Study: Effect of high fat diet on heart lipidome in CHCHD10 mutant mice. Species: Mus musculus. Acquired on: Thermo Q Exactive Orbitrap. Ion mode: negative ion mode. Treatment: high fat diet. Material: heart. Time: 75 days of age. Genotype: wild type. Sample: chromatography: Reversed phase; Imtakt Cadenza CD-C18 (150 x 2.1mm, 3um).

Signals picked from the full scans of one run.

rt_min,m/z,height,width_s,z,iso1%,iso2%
23.03,802.560,7.0e4,9,-,-,-
23.03,851.564,6.7e4,8,-,-,-
23.03,831.662,6.3e4,13,-,-,-
23.03,1185.738,6.1e4,7,-,-,-
23.03,852.574,6.1e4,7,-,-,-
23.05,1399.964,7.0e5,13,1,93,-
23.05,726.498,1.4e5,8,-,-,-
23.05,739.507,9.1e4,8,-,-,-
23.05,369.505,5.9e4,13,-,-,-
23.07,739.004,2.3e5,7,1,14,-
23.07,1478.817,1.2e5,12,-,-,-
23.07,1041.809,5.3e4,9,1,58,-
23.09,793.615,7.1e4,7,-,-,-
23.11,794.622,5.9e5,13,1,50,17
23.11,1242.905,1.4e5,8,1,74,32
23.11,299.259,6.9e4,91,-,-,-
23.13,1530.034,2.1e5,25,1,58,-
23.13,722.667,1.7e5,9,1,51,-
23.13,1510.013,9.5e4,13,1,102,-
23.15,1466.007,7.1e5,8,1,93,55
23.15,1439.998,2.6e5,14,1,81,-
23.15,1492.029,2.4e5,9,1,87,35
23.15,680.655,1.2e5,7,1,47,-
23.15,1413.983,1.0e5,12,1,59,-
23.17,1459.999,6.7e5,15,1,84,59
23.17,694.995,4.7e5,314,1,37,17
23.17,1409.986,3.6e5,11,1,84,38
23.17,379.269,3.3e5,278,-,-,-
23.17,1100.827,3.2e5,9,1,70,27
23.17,843.854,1.7e5,9,1,63,-
23.17,847.661,8.6e4,7,1,68,-
23.19,1375.963,8.6e4,9,1,91,-
23.23,1458.019,1.7e5,7,-,-,-
23.25,693.998,6.5e5,314,-,-,-
23.25,1076.827,1.5e5,11,1,65,29
23.25,724.683,7.5e4,8,1,54,-
23.26,768.709,8.5e4,10,1,64,-
23.26,1532.049,6.8e4,25,-,-,-
23.28,1226.910,4.6e5,10,1,97,41
23.28,1512.031,2.5e5,11,1,99,51
23.30,1465.972,3.3e5,280,-,-,-
23.30,1442.013,1.7e5,12,1,80,34
23.30,1469.027,1.1e5,23,1,49,18
23.30,1415.999,7.9e4,11,1,83,-
23.32,1463.020,2.7e5,19,-,-,-
23.32,1489.034,2.7e5,17,1,52,-
23.32,1114.843,1.3e5,11,1,65,29
23.32,1052.828,9.0e4,11,1,64,-
23.34,881.477,6.8e4,8,-,-,-
23.36,1438.015,4.3e5,19,1,75,-
23.36,634.882,1.6e5,61,1,46,37
23.36,602.892,9.9e4,58,-,-,-
23.36,632.887,7.3e4,60,-,-,-
23.36,1495.047,5.4e4,13,-,-,-
23.38,633.886,8.3e4,55,-,-,-
23.38,1090.844,5.2e4,13,1,74,-
23.42,1128.859,1.2e5,12,1,79,-
23.42,885.902,9.1e4,11,1,85,25
23.42,377.273,6.2e4,174,-,-,-
23.44,1484.059,1.8e5,18,-,-,-
23.44,1465.038,1.5e5,13,-,-,-
23.44,1515.053,7.5e4,22,1,67,-
23.46,1509.063,1.6e5,16,-,-,-
23.48,1492.058,5.5e4,17,1,72,-
23.50,1418.014,6.3e4,12,1,87,41
23.52,1104.859,6.3e4,14,1,78,29
23.52,1054.843,5.5e4,13,1,73,-
23.54,1466.045,1.0e5,16,1,75,-
23.54,752.715,6.0e4,10,1,51,-
23.54,796.741,5.8e4,11,1,65,-
23.56,862.686,2.4e5,11,1,66,20
23.58,1434.039,6.7e4,12,-,-,-
23.60,874.789,1.1e5,10,1,57,-
23.60,848.773,1.1e5,13,1,60,-
23.62,339.200,6.2e5,269,-,-,-
23.62,231.932,2.5e5,110,-,-,-
23.62,1459.049,1.7e5,22,1,37,8
23.62,265.148,1.2e5,212,-,-,-
23.62,1510.073,7.6e4,23,1,66,29
23.62,927.950,7.5e4,11,1,68,27
23.62,1485.073,6.8e4,10,-,-,-
23.62,1468.063,6.3e4,14,1,77,-
23.64,297.153,2.8e5,255,1,20,-
23.64,1494.081,6.3e4,12,1,92,-
23.64,1520.095,5.9e4,11,1,79,-
23.72,326.188,1.7e5,254,-,-,-
23.74,794.624,6.3e4,18,-,-,-
23.80,340.204,1.3e5,262,-,-,-
23.87,1418.106,8.6e4,11,1,96,61
23.89,876.805,1.2e5,11,1,53,-
23.89,902.821,7.5e4,12,1,75,-
24.17,1486.167,1.4e5,12,1,107,62
24.17,904.836,1.0e5,12,1,64,-
24.17,930.852,7.4e4,12,1,65,-
24.21,735.045,1.2e5,72,1,53,-
24.27,733.051,5.4e4,59,-,-,-
24.45,932.868,7.8e4,11,1,65,27
24.51,734.049,6.0e4,93,-,-,-
24.57,257.820,7.2e4,128,-,-,-
24.61,766.541,4.8e5,5,1,48,14
24.61,774.546,2.5e5,5,1,47,-
24.61,832.609,1.2e5,5,1,48,-
24.61,750.546,1.1e5,5,-,-,-
24.61,885.552,1.1e5,5,1,46,-
24.61,855.597,9.8e4,7,-,-,-
24.61,880.608,7.4e4,5,-,-,-
24.61,831.598,6.7e4,5,-,-,-
24.61,778.577,6.2e4,5,1,46,-
24.61,742.541,6.2e4,5,1,61,-
24.61,834.531,5.5e4,8,1,68,-
24.61,748.528,5.3e4,5,-,-,-
24.63,1466.974,1.1e5,268,-,-,-
24.75,832.609,1.5e5,5,1,45,-
24.75,750.546,1.2e5,5,1,49,-
24.75,850.562,1.1e5,5,1,55,-
24.75,762.510,9.1e4,5,-,-,-
24.75,776.561,9.0e4,5,-,-,-
24.75,746.515,8.3e4,5,-,-,-
24.75,747.519,8.3e4,5,-,-,-
24.75,802.562,8.1e4,5,-,-,-
24.75,879.597,7.8e4,5,-,-,-
24.75,788.524,7.6e4,6,-,-,-
24.75,1185.737,6.9e4,5,1,70,65
24.75,886.556,6.5e4,5,1,36,-
24.75,778.576,6.1e4,6,-,-,-
24.75,768.548,5.4e4,5,-,-,-
24.75,764.526,5.4e4,5,-,-,-
24.89,255.823,6.9e4,121,-,-,-
25.19,424.179,1.0e5,161,1,25,-
25.21,410.163,1.4e5,163,-,-,-
25.39,396.147,1.5e5,163,-,-,-
25.43,271.055,1.2e5,210,-,-,-
25.47,494.107,2.3e5,146,-,-,-
25.53,1190.065,7.1e4,8,1,104,51
25.61,495.110,6.0e4,132,-,-,-
25.63,496.103,1.1e5,142,-,-,-
25.88,1258.128,1.8e5,9,1,95,47
25.94,492.110,2.0e5,146,-,-,-
26.33,407.188,6.5e4,145,-,-,-
26.52,393.173,9.0e4,162,-,-,-
27.02,379.157,8.7e4,166,-,-,-
27.32,231.932,1.8e5,14,-,-,-
27.32,254.065,9.6e4,218,-,-,-
27.38,766.542,3.8e5,6,1,47,-
27.38,774.547,1.2e5,6,1,64,-
27.38,458.028,8.1e4,7,-,-,-
27.38,595.861,7.4e4,6,-,-,-
27.38,776.562,6.6e4,10,-,-,-
27.38,367.907,6.6e4,16,-,-,-
27.38,554.892,6.5e4,5,-,-,-
27.38,622.880,6.2e4,6,-,-,-
27.38,527.873,5.8e4,6,-,-,-
27.38,387.116,5.6e4,16,-,-,-
27.38,858.529,5.3e4,9,-,-,-
27.38,390.041,5.2e4,10,-,-,-
27.40,790.542,3.4e5,6,1,55,-
27.40,605.891,2.9e5,9,1,8,-
27.40,537.903,2.6e5,9,1,8,-
27.40,673.878,2.5e5,7,-,-,-
27.40,741.866,2.0e5,7,-,-,-
27.40,469.914,2.0e5,10,-,-,-
27.40,854.594,1.8e5,6,1,56,-
27.40,333.939,1.6e5,11,-,-,-
27.40,401.926,1.5e5,10,-,-,-
27.40,878.595,1.5e5,6,-,-,-
27.40,578.871,1.5e5,9,-,-,-
27.40,832.610,1.4e5,7,-,-,-
27.40,830.595,1.3e5,6,-,-,-
27.40,510.883,1.2e5,9,-,-,-
27.40,746.516,1.2e5,6,-,-,-
27.40,782.834,9.3e4,11,-,-,-
27.40,503.883,9.0e4,9,-,-,-
27.40,442.895,8.2e4,9,-,-,-
27.40,265.951,7.2e4,12,-,-,-
27.40,594.003,7.2e4,9,-,-,-
27.40,750.547,7.2e4,9,1,49,-
27.40,834.531,7.1e4,6,1,56,-
27.40,306.920,6.6e4,12,-,-,-
27.40,435.895,6.5e4,14,-,-,-
27.40,661.991,6.3e4,7,-,-,-
27.40,526.016,5.9e4,10,1,27,-
27.40,742.542,5.5e4,6,-,-,-
27.40,731.836,5.2e4,6,-,-,-
27.42,724.875,6.0e5,7,1,12,-
27.42,792.862,4.1e5,7,1,13,5
27.42,860.850,2.6e5,6,1,20,-
27.42,235.927,2.1e5,7,1,16,-
27.42,850.563,2.0e5,9,1,58,-
27.42,249.979,1.9e5,10,-,-,-
27.42,928.838,1.7e5,6,-,-,-
27.42,809.852,1.4e5,7,-,-,-
27.42,646.859,1.2e5,10,-,-,-
27.42,714.846,1.2e5,9,-,-,-
27.42,507.877,1.1e5,6,-,-,-
27.42,877.839,1.0e5,7,-,-,-
27.42,439.890,1.0e5,6,-,-,-
27.42,996.826,9.9e4,6,-,-,-
27.42,575.865,9.5e4,6,-,-,-
27.42,643.852,9.0e4,6,-,-,-
27.42,711.840,8.5e4,6,-,-,-
